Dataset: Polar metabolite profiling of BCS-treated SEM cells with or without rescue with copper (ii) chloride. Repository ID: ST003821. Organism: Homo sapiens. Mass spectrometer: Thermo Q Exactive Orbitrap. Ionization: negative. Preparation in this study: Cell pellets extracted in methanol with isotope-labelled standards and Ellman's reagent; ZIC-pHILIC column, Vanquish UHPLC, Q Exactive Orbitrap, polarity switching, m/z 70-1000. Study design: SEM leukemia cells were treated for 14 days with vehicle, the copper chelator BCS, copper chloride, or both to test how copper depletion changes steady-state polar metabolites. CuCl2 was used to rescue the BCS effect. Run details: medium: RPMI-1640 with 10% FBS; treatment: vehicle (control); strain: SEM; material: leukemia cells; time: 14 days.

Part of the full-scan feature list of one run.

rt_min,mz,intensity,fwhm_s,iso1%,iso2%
11.66,259.022,9.8e4,13,-,-
11.68,279.036,8.7e5,12,-,-
11.68,221.009,4.1e5,8,-,-
11.68,258.921,1.9e5,26,-,-
11.68,403.052,1.8e5,12,22,-
11.71,91.022,1.9e6,29,-,-
11.71,390.982,2.4e5,9,18,-
11.71,262.953,2.1e5,3,-,-
11.71,189.004,1.1e5,12,-,-
11.71,187.025,1.0e5,35,-,-
11.73,219.015,4.7e5,12,-,-
11.73,313.004,4.2e5,12,-,-
11.73,267.036,1.9e5,17,-,-
11.73,205.035,1.9e5,12,-,-
11.73,360.971,1.4e5,6,-,-
11.73,280.039,1.1e5,11,-,-
11.73,150.963,1.1e5,8,-,-
11.76,158.010,5.1e5,11,-,-
11.76,252.982,2.0e5,27,-,-
11.76,447.078,1.7e5,17,22,-
11.76,272.936,1.1e5,18,-,-
11.76,114.020,1.0e5,14,-,-
11.76,86.025,1.0e5,15,-,-
11.78,282.994,2.8e5,14,-,-
11.78,362.085,1.6e5,13,-,-
11.78,287.953,1.7e6,17,-,-
11.78,270.939,1.3e6,19,-,-
11.78,366.927,1.1e6,18,-,-
11.78,209.030,8.7e5,15,-,-
11.78,289.949,7.2e5,17,-,-
11.78,198.954,4.0e5,26,-,-
11.78,365.931,3.0e5,18,-,-
11.78,345.059,1.9e5,9,-,-
11.78,368.924,1.2e5,17,-,-
11.78,304.996,1.1e5,8,-,-
11.80,371.539,1.9e5,11,-,-
11.81,744.087,3.1e5,11,26,-
11.81,271.939,1.6e5,17,-,-
11.81,216.939,1.4e5,15,-,-
11.81,306.015,1.0e5,6,-,-
11.81,128.981,9.9e4,15,-,-
11.83,300.076,1.2e5,17,-,-
11.84,91.022,1.8e6,8,-,-
11.84,209.976,1.6e6,15,-,-
11.84,290.947,1.2e6,12,12,11
11.84,204.980,8.8e5,9,-,-
11.84,132.995,8.7e5,11,-,-
11.84,305.063,7.6e5,10,13,7
11.84,128.968,4.8e5,12,15,18
11.84,282.957,3.9e5,7,-,-
11.84,221.939,3.7e5,10,-,-
11.84,307.011,3.2e5,9,16,-
11.84,202.942,3.0e5,17,-,-
11.84,402.926,2.9e5,9,26,8
11.84,617.956,2.9e5,12,40,18
11.84,186.965,2.9e5,14,-,-
11.84,138.988,2.8e5,15,-,-
11.84,222.936,2.7e5,11,-,-
11.84,226.932,2.5e5,8,-,-
11.84,192.962,2.4e5,15,-,-
11.84,200.953,2.3e5,12,-,-
11.84,203.983,2.2e5,11,-,-
11.84,314.946,2.0e5,17,-,-
11.84,222.944,1.5e5,8,-,-
11.84,149.954,1.2e5,12,-,-
11.84,216.930,1.1e5,9,-,-
11.84,321.901,1.1e5,8,-,-
11.84,120.977,1.1e5,15,-,-
11.85,376.895,4.8e5,8,20,9
11.85,349.904,1.1e5,14,-,-
11.86,200.965,1.6e6,17,5,-
11.86,88.991,5.2e5,11,-,-
11.86,263.022,4.8e5,9,9,-
11.86,154.947,3.3e5,12,-,-
11.86,131.999,2.3e5,11,-,-
11.86,144.946,2.3e5,14,-,-
11.86,88.992,2.0e5,11,-,-
11.86,324.899,1.5e5,9,-,-
11.86,418.903,1.5e5,12,-,-
11.86,114.984,1.3e5,11,-,-
11.86,262.025,1.2e5,9,-,-
11.86,264.946,1.1e5,7,-,-
11.86,424.907,1.1e5,11,-,-
11.86,244.972,1.1e5,12,-,-
11.86,312.930,1.1e5,11,11,-
11.86,234.903,1.0e5,8,-,-
11.86,88.983,1.0e5,6,-,-
11.86,236.969,1.0e5,9,-,-
11.88,306.926,4.1e5,12,11,-
11.89,617.156,9.9e5,11,17,11
11.89,88.986,3.6e5,9,-,-
11.89,221.943,3.1e5,11,-,-
11.89,88.966,2.8e5,9,-,-
11.89,203.020,2.2e5,20,-,-
11.89,84.009,1.4e5,40,-,-
11.89,212.977,1.3e5,14,-,-
11.89,614.152,9.7e4,11,-,-
11.91,611.148,4.2e5,11,24,12
11.91,110.970,8.0e5,18,-,-
11.91,312.943,4.3e5,14,19,-
11.91,588.076,4.0e5,9,17,-
11.91,166.975,3.2e5,11,-,-
11.91,211.972,3.0e5,15,-,-
11.91,308.073,2.4e5,9,-,-
11.91,424.920,2.0e5,14,-,-
11.91,185.009,1.3e5,20,-,-
11.91,639.137,1.3e5,10,16,-
11.91,392.924,1.0e5,19,-,-
11.91,673.077,1.0e5,11,-,-
11.91,96.009,9.7e4,33,-,-
11.94,348.917,3.6e5,19,17,9
11.94,269.943,3.4e5,19,-,-
11.96,239.020,3.3e5,12,-,-
11.96,409.976,2.9e5,14,15,-
11.96,115.004,2.6e5,21,-,-
11.96,237.004,1.9e5,12,-,-
11.96,367.927,1.7e5,20,-,-
11.96,125.024,1.5e5,44,-,-
11.96,197.958,1.0e5,29,-,-
11.99,452.083,2.0e5,9,-,-
11.99,444.905,1.6e5,12,-,-
11.99,142.999,1.1e5,33,-,-
11.99,320.915,9.6e4,5,-,-
12.01,233.030,7.1e5,15,-,-
12.01,80.965,5.6e5,33,-,-
12.01,231.015,4.3e5,10,-,-
12.01,208.938,2.7e5,9,-,-
12.01,218.994,1.0e5,15,-,-
12.04,205.035,3.1e5,12,-,-
12.04,261.073,3.1e5,11,4,-
12.04,262.953,1.3e5,9,-,-
12.04,150.962,1.0e5,8,-,-
12.04,175.025,1.0e5,17,-,-
12.06,377.073,2.3e5,15,15,-
12.06,138.971,7.4e5,9,-,-
12.06,118.942,5.7e5,12,-,-
12.06,140.983,4.5e5,20,-,-
12.06,170.994,2.8e5,11,-,-
12.06,99.009,2.4e5,12,-,-
12.06,387.057,2.3e5,17,-,-
12.06,390.982,1.9e5,13,15,-
12.06,373.041,1.5e5,11,11,-
12.06,142.015,1.1e5,11,-,-
12.08,492.932,2.1e5,8,-,-
12.09,194.928,5.6e5,9,-,-
12.09,216.909,5.2e5,9,-,-
12.09,353.073,2.7e5,11,12,-
12.09,247.057,1.8e5,9,-,-
12.09,186.005,1.8e5,17,-,-
12.09,174.938,1.7e5,9,-,-
12.09,252.915,1.6e5,6,-,-
12.09,98.956,1.4e5,11,-,-
12.09,158.935,1.2e5,11,-,-
12.11,261.025,4.5e5,12,-,-
12.11,78.959,1.4e5,21,-,-
12.11,182.994,1.1e5,11,-,-
12.13,371.975,2.3e5,18,-,-
12.14,294.994,1.3e6,15,-,-
12.14,372.971,9.8e5,18,-,-
12.14,293.997,3.6e5,15,-,-
12.14,335.062,2.1e5,20,-,-
12.14,602.909,1.9e5,12,18,19
12.14,351.038,1.5e5,9,-,-
12.14,252.960,1.3e5,10,26,-
12.14,197.977,1.0e5,15,-,-
12.16,267.015,1.9e5,13,-,-
12.16,91.022,1.7e6,17,-,-
12.16,219.015,2.3e5,12,-,-
12.16,133.087,1.3e5,435,-,-
12.18,251.962,9.4e5,14,25,-
12.19,504.930,1.7e6,15,27,14
12.19,129.019,8.7e5,9,-,-
12.19,402.995,5.6e5,11,11,-
12.19,442.017,4.5e5,14,14,-
12.19,191.011,2.5e5,14,-,-
12.19,493.946,2.0e5,8,34,-
12.19,520.908,1.7e5,14,11,-
12.19,191.091,1.6e5,11,-,-
12.19,562.985,1.3e5,11,-,-
12.21,373.972,1.3e5,18,-,-
12.21,450.948,1.0e5,19,-,-
12.22,244.046,2.5e5,9,-,-
12.22,231.000,2.2e5,12,-,-
12.22,526.912,1.9e5,12,-,-
12.22,197.009,1.5e5,18,-,-
12.22,392.904,1.2e5,15,-,-
12.22,542.928,1.0e5,11,-,-
12.24,177.004,2.2e5,24,-,-
12.27,290.968,4.2e5,11,2,-
12.27,535.883,1.7e5,14,-,-
12.27,212.989,1.3e5,17,-,-
12.29,207.015,1.5e6,21,8,-
12.29,163.025,9.2e5,15,-,-
12.29,112.012,1.5e5,17,-,-
12.29,190.951,1.5e5,12,-,-
12.29,189.041,1.2e5,14,-,-
12.29,145.014,1.2e5,14,-,-
12.29,153.019,1.1e5,18,-,-
12.32,458.902,1.5e6,23,-,-
12.32,310.989,4.0e5,9,5,-
12.32,85.029,3.7e5,18,-,-
12.32,248.973,2.4e5,11,-,-
12.32,198.059,1.7e5,6,-,-
12.32,461.904,1.3e5,20,-,-
12.32,135.045,1.1e5,295,-,-
12.32,187.025,1.1e5,12,-,-
12.32,288.917,1.1e5,6,-,-
12.34,388.966,2.1e5,15,-,-
12.34,221.030,2.0e5,8,-,-
12.34,277.057,1.8e5,11,6,-
12.34,154.004,1.4e5,8,-,-
12.34,303.036,1.2e5,61,-,-
12.34,135.971,1.2e5,6,-,-
12.37,91.022,1.7e6,6,-,-
12.37,321.047,8.8e5,12,13,-
12.37,338.989,7.2e5,19,7,5
12.37,365.036,2.7e5,11,16,-
12.37,360.971,1.3e5,20,-,-
12.39,197.979,1.1e6,17,-,-
12.39,604.071,3.9e5,9,24,9
12.39,154.996,3.4e5,14,-,-
12.39,205.035,2.9e5,15,-,-
12.39,259.046,2.8e5,12,-,-
12.39,200.994,1.6e5,14,-,-
12.39,150.002,1.1e5,103,-,-
12.39,322.981,9.9e4,15,-,-
12.42,175.025,8.1e5,11,-,-
12.42,197.914,6.9e5,6,-,-
12.42,136.994,4.6e5,14,-,-
12.42,138.986,3.8e5,17,-,-
12.42,125.995,2.8e5,15,-,-
12.42,154.003,2.7e5,8,-,-
12.42,504.945,1.8e5,6,-,-
12.42,201.113,1.7e5,286,-,-
12.42,107.991,1.4e5,15,-,-
12.42,377.036,1.4e5,5,-,-
12.42,154.985,1.3e5,15,-,-
12.42,253.035,1.3e5,12,-,-
12.42,197.957,1.1e5,8,-,-
12.44,460.900,6.1e5,23,-,-
12.44,459.905,2.2e5,22,-,-
12.44,197.996,1.4e6,14,10,103
12.44,197.994,1.2e6,12,11,-
12.44,110.991,1.2e6,14,-,-
12.44,122.991,8.5e5,15,-,-
12.44,101.061,5.3e5,446,-,-
12.44,197.974,4.9e5,15,-,-
12.44,197.971,2.7e5,9,-,-
12.44,139.994,2.3e5,17,-,-
12.44,124.994,2.2e5,14,-,-
12.44,98.490,2.1e5,11,-,-
12.44,153.946,1.6e5,18,-,-
12.44,137.036,1.5e5,79,-,-
12.44,187.061,1.2e5,14,-,-
12.44,103.004,1.1e5,6,-,-
12.47,143.108,1.2e6,353,-,-
12.47,213.982,1.1e6,17,-,-
12.47,198.986,1.0e6,17,-,-
12.47,219.969,7.8e5,18,-,-
12.47,108.003,7.2e5,14,-,-
12.47,151.994,6.6e5,15,-,-
12.47,168.984,3.8e5,14,-,-
12.47,227.020,3.1e5,17,14,-
12.47,212.002,2.8e5,26,-,-
12.47,157.014,2.7e5,11,-,-
12.47,108.992,2.5e5,12,-,-
12.47,349.041,1.6e5,22,-,-
12.47,249.025,1.5e5,8,-,-
12.47,123.009,1.4e5,211,-,-
12.47,297.025,1.2e5,13,-,-
12.47,125.007,1.2e5,15,-,-
12.47,297.912,1.1e5,9,-,-
12.47,118.041,1.1e5,136,-,-
12.47,311.041,1.0e5,5,-,-
12.47,155.035,9.7e4,12,-,-
12.49,402.011,1.5e5,17,-,-
12.49,135.986,3.1e5,17,-,-
12.49,418.963,3.1e5,11,-,-
12.49,226.018,2.8e5,18,-,-
12.49,153.989,2.4e5,6,-,-
12.49,239.020,2.3e5,14,-,-
12.49,259.961,2.3e5,16,-,-
12.49,286.919,2.3e5,26,-,-
12.49,167.989,1.5e5,17,-,-
12.49,440.945,1.1e5,11,-,-
12.49,397.063,1.0e5,8,8,-
12.51,503.946,3.5e5,16,-,-
12.52,251.470,5.1e5,17,33,-
12.52,198.002,2.1e5,9,-,-
12.52,235.943,1.5e5,14,-,-
12.52,196.642,1.4e5,12,-,-
12.52,199.346,1.3e5,6,-,-
12.52,103.040,1.1e5,96,-,-
12.52,260.475,1.1e5,15,-,-
12.52,252.469,1.0e5,9,-,-
12.52,253.944,9.6e4,5,-,-
12.54,337.041,1.4e5,12,-,-
12.54,210.973,1.3e5,32,-,-
12.54,504.946,1.2e5,18,-,-
12.54,108.996,1.2e5,93,-,-
12.54,159.103,1.2e5,73,-,-
12.54,369.000,1.1e5,17,-,-
12.56,319.031,1.5e5,14,-,-
12.57,215.020,2.2e5,14,-,-
12.59,381.049,1.2e5,15,12,-
12.59,408.981,1.5e5,13,-,-
12.59,185.003,1.2e5,9,-,-
12.62,76.970,5.1e5,435,-,-
12.62,198.062,2.3e5,14,-,-
12.62,385.042,1.2e5,17,-,-
12.64,245.030,5.6e5,9,-,-
12.65,304.079,3.9e5,9,13,-
12.65,286.068,1.1e5,10,-,-
12.67,127.004,3.3e5,66,-,-
12.67,289.020,2.5e5,12,17,-
12.67,327.036,1.9e5,21,15,-
12.67,343.031,1.9e5,13,17,-
12.67,295.885,1.1e5,28,-,-
12.67,260.041,1.0e5,9,-,-
12.67,229.036,1.0e5,12,-,-
12.72,91.022,1.7e6,41,4,-
12.72,275.041,2.6e5,12,12,-
12.72,201.004,2.4e5,11,-,-
12.72,283.046,1.4e5,12,-,-
12.77,209.009,2.3e5,15,-,-
12.77,255.015,2.1e5,12,-,-
12.77,307.031,1.1e5,34,-,-
12.77,201.041,1.0e5,15,-,-
12.80,161.009,2.2e5,17,-,-
12.80,99.009,1.0e5,120,-,-
12.82,422.088,1.6e5,10,-,-
12.82,357.047,7.4e5,21,14,-
12.82,313.057,2.9e5,23,-,-
12.82,219.015,2.0e5,11,-,-
12.82,169.014,1.0e5,37,-,-
12.85,545.065,1.8e5,17,23,-
12.87,216.015,1.3e5,15,-,-
12.90,116.983,1.3e6,23,-,-
12.90,254.977,1.4e5,17,-,-
12.93,236.020,1.1e5,10,10,-
12.95,251.974,1.5e5,16,-,-
12.95,363.057,1.0e5,28,-,-
12.98,172.958,1.6e6,29,-,-
12.98,197.009,2.7e5,17,-,-
13.00,189.004,7.6e5,12,6,-
13.00,233.030,3.9e5,14,9,-
13.00,250.966,1.2e5,16,-,-
13.00,208.992,9.9e4,17,-,-
13.03,145.014,1.7e5,17,-,-
13.03,170.994,1.2e5,96,-,-
13.05,381.032,8.3e5,12,14,-
13.05,353.036,3.2e5,12,13,-
13.08,375.057,3.2e5,26,-,-
13.08,198.004,1.8e5,69,-,-
13.08,239.871,1.5e5,20,-,-
13.08,386.034,1.2e5,11,-,-
13.10,240.871,3.5e5,27,-,-
13.10,271.010,3.3e5,12,10,-
13.10,271.473,2.8e5,18,33,-
13.10,238.870,2.7e5,26,-,-
13.10,237.871,2.6e5,26,-,-
13.10,309.047,2.5e5,15,-,-
13.10,234.872,2.4e5,20,-,-
13.10,305.052,2.1e5,14,-,-
13.10,242.873,1.6e5,20,-,-
13.10,236.870,1.4e5,27,-,-
13.10,442.017,1.3e5,20,9,-
13.10,162.894,1.1e5,27,-,-
13.12,521.983,1.9e6,16,-,-
13.12,543.952,8.2e5,16,26,17
13.12,559.932,1.0e5,16,-,-
13.13,345.047,1.7e5,15,-,-
13.13,565.937,1.5e5,15,30,23
13.13,331.031,1.1e5,23,-,-
13.13,243.015,1.1e5,24,-,-
13.15,273.025,3.7e5,14,13,-
13.15,579.028,4.1e5,10,18,5
13.15,522.986,2.3e5,17,27,-
13.18,229.959,1.9e5,21,-,-
13.21,231.015,8.5e5,11,11,-
13.21,159.030,7.1e5,14,-,-
13.21,405.068,1.2e5,23,26,-
13.23,261.025,4.4e5,12,12,-
13.23,189.041,2.2e5,15,-,-
13.26,313.998,4.0e5,11,15,-
13.26,187.966,1.1e5,14,-,-
13.31,203.020,1.1e5,14,-,-
13.33,255.015,5.3e5,9,12,-
13.33,151.004,1.3e5,14,-,-
13.33,303.015,1.0e5,14,-,-
13.36,211.025,1.5e5,12,-,-
13.38,217.035,1.3e5,21,-,-
13.40,257.030,2.1e5,12,-,-
13.41,215.997,3.3e5,15,-,-
13.41,215.020,1.2e5,18,-,-
13.46,213.004,2.6e5,12,-,-
13.46,135.971,1.1e5,126,-,-
13.46,220.025,1.1e5,8,-,-
13.49,228.999,1.0e5,9,-,-
13.56,166.054,6.7e5,34,-,-
